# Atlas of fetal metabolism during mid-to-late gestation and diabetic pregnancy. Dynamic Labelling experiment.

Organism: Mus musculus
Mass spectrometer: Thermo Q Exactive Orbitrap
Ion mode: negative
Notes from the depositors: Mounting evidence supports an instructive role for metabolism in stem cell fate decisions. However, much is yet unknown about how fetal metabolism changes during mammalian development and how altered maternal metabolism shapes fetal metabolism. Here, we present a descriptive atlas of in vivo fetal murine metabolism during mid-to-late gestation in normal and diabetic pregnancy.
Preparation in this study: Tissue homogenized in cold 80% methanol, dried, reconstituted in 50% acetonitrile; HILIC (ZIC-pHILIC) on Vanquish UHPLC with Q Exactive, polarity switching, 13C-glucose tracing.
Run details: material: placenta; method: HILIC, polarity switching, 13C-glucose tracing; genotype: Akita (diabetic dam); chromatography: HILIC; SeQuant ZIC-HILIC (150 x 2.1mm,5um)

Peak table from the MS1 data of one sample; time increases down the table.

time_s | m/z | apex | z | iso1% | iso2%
98 | 99.0073 | 3.0e4 | - | - | -
101 | 767.5407 | 1.7e5 | - | - | -
101 | 213.1483 | 1.4e5 | - | - | -
101 | 169.1219 | 1.1e5 | - | - | -
104 | 197.8066 | 1.7e5 | - | - | -
104 | 233.1534 | 1.6e5 | - | - | -
104 | 698.5557 | 1.4e5 | - | - | -
104 | 249.1484 | 1.3e5 | - | - | -
104 | 840.5363 | 1.2e5 | - | - | -
104 | 337.2128 | 1.2e5 | - | - | -
104 | 125.0957 | 1.0e5 | - | - | -
104 | 220.1457 | 8.2e4 | - | - | -
104 | 140.0701 | 7.4e4 | - | - | -
104 | 199.1326 | 7.1e4 | - | - | -
104 | 80.0103 | 6.4e4 | - | - | -
104 | 221.1536 | 6.2e4 | - | - | -
107 | 252.2325 | 2.1e5 | - | - | -
107 | 323.2325 | 1.9e5 | - | - | -
107 | 200.1279 | 1.8e5 | - | - | -
107 | 70.3167 | 1.7e5 | - | - | -
107 | 211.1327 | 1.6e5 | - | - | -
107 | 185.1169 | 1.6e5 | - | - | -
107 | 894.5838 | 1.5e5 | 1 | 53 | -
107 | 208.1329 | 1.5e5 | - | - | -
107 | 139.1114 | 1.4e5 | - | - | -
107 | 386.1809 | 1.4e5 | - | - | -
107 | 171.1206 | 1.3e5 | - | - | -
107 | 141.0906 | 1.2e5 | - | - | -
107 | 143.0699 | 1.2e5 | - | - | -
107 | 182.1173 | 1.0e5 | - | - | -
107 | 134.8931 | 9.4e4 | - | - | -
107 | 250.1438 | 8.9e4 | - | - | -
107 | 235.1692 | 7.5e4 | - | - | -
107 | 143.0335 | 7.0e4 | - | - | -
107 | 169.0855 | 5.7e4 | - | - | -
110 | 792.5374 | 2.0e5 | 1 | 60 | -
110 | 226.1804 | 1.6e5 | - | - | -
110 | 333.2064 | 8.4e4 | - | - | -
110 | 283.1901 | 7.6e4 | - | - | -
110 | 826.5586 | 7.6e4 | - | - | -
110 | 153.0906 | 7.5e4 | - | - | -
110 | 118.0396 | 6.4e4 | - | - | -
110 | 93.6185 | 4.1e4 | - | - | -
113 | 794.5520 | 2.0e5 | 1 | 51 | -
113 | 149.0081 | 1.6e5 | - | - | -
113 | 171.1012 | 1.5e5 | - | - | -
113 | 196.1330 | 1.3e5 | - | - | -
113 | 198.1487 | 7.4e4 | - | - | -
113 | 816.5360 | 7.3e4 | - | - | -
113 | 127.0749 | 6.7e4 | - | - | -
116 | 184.1329 | 1.4e5 | - | - | -
116 | 157.0855 | 1.1e5 | - | - | -
116 | 160.0964 | 1.1e5 | - | - | -
116 | 99.0436 | 9.3e4 | - | - | -
116 | 183.1012 | 7.4e4 | - | - | -
116 | 113.0593 | 7.2e4 | - | - | -
116 | 142.0858 | 5.9e4 | - | - | -
116 | 261.1486 | 5.3e4 | - | - | -
116 | 199.0599 | 3.8e4 | - | - | -
116 | 137.9391 | 3.4e4 | - | - | -
119 | 149.0592 | 1.9e5 | - | - | -
119 | 381.2026 | 1.3e5 | - | - | -
119 | 137.0228 | 1.1e5 | - | - | -
119 | 214.1435 | 9.9e4 | - | - | -
119 | 213.1847 | 7.8e4 | - | - | -
119 | 423.2736 | 7.6e4 | - | - | -
122 | 235.1076 | 2.0e5 | - | - | -
122 | 136.0388 | 1.7e5 | - | - | -
122 | 93.0330 | 1.5e5 | - | - | -
122 | 347.2212 | 6.9e4 | - | - | -
122 | 185.0804 | 5.1e4 | - | - | -
122 | 183.1376 | 4.9e4 | - | - | -
122 | 213.0761 | 3.0e4 | - | - | -
125 | 156.0652 | 1.5e5 | - | - | -
125 | 201.1125 | 1.3e5 | - | - | -
125 | 216.1230 | 9.8e4 | - | - | -
125 | 152.0701 | 9.7e4 | - | - | -
125 | 74.0233 | 7.6e4 | - | - | -
125 | 237.0902 | 6.8e4 | - | - | -
125 | 102.0627 | 5.3e4 | - | - | -
125 | 123.0548 | 5.3e4 | - | - | -
125 | 159.0649 | 3.6e4 | - | - | -
129 | 334.8949 | 1.7e5 | - | - | -
129 | 400.8662 | 1.4e5 | - | - | -
129 | 294.9025 | 1.3e5 | - | - | -
129 | 277.9236 | 9.1e4 | - | - | -
129 | 206.9486 | 6.4e4 | - | - | -
129 | 246.8970 | 6.3e4 | - | - | -
129 | 171.9589 | 5.2e4 | - | - | -
129 | 440.8586 | 5.1e4 | - | - | -
129 | 237.9311 | 5.0e4 | - | - | -
129 | 170.1001 | 4.8e4 | - | - | -
129 | 191.0813 | 4.6e4 | - | - | -
129 | 184.9662 | 4.1e4 | - | - | -
129 | 286.8894 | 4.1e4 | - | - | -
129 | 148.0500 | 3.7e4 | - | - | -
129 | 248.8941 | 2.3e4 | - | - | -
129 | 141.9223 | 2.2e4 | - | - | -
132 | 172.9565 | 1.5e5 | - | - | -
132 | 154.9459 | 1.2e5 | - | - | -
